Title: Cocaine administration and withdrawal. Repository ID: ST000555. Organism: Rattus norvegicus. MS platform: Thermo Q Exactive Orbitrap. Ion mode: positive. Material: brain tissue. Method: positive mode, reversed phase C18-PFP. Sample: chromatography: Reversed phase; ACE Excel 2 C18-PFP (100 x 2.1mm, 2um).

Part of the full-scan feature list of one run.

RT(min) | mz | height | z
5.71 | 548.3 | 4.3e4 | -
5.71 | 567.2 | 4.2e4 | -
5.71 | 526.5 | 3.8e4 | -
5.71 | 905.8 | 3.3e4 | -
5.71 | 453.3 | 3.1e4 | -
5.71 | 626.1 | 2.8e4 | -
5.71 | 242.9 | 2.8e4 | -
5.71 | 607.5 | 6.0e4 | -
5.71 | 283.1 | 5.2e4 | -
5.71 | 521.4 | 2.9e4 | -
5.72 | 314.3 | 3.1e4 | -
5.73 | 160.3 | 4.4e4 | -
5.73 | 203.1 | 3.8e4 | -
5.73 | 129.2 | 3.4e4 | -
5.74 | 380.7 | 1.2e5 | -
5.74 | 721.2 | 1.2e5 | 1
5.74 | 361.3 | 9.2e4 | -
5.74 | 308.2 | 5.4e4 | 1
5.74 | 381.4 | 4.6e4 | -
5.74 | 383.4 | 3.2e4 | -
5.74 | 371.0 | 3.1e4 | -
5.74 | 720.5 | 3.9e4 | -
5.75 | 440.2 | 3.0e4 | -
5.76 | 307.5 | 2.9e4 | -
5.76 | 315.2 | 8.9e4 | 1
5.76 | 299.4 | 5.3e4 | -
5.76 | 797.7 | 5.1e4 | 1
5.76 | 268.4 | 4.2e4 | -
5.76 | 362.2 | 3.8e4 | -
5.76 | 369.3 | 3.6e4 | -
5.76 | 329.3 | 3.3e4 | -
5.76 | 484.3 | 3.3e4 | -
5.76 | 324.3 | 3.1e4 | -
5.77 | 96.8 | 1.2e5 | -
5.77 | 180.2 | 9.3e4 | -
5.77 | 187.1 | 3.7e4 | -
5.77 | 808.8 | 3.6e4 | -
5.78 | 206.2 | 2.8e4 | -
5.79 | 332.1 | 8.7e4 | 1
5.79 | 288.7 | 4.7e4 | -
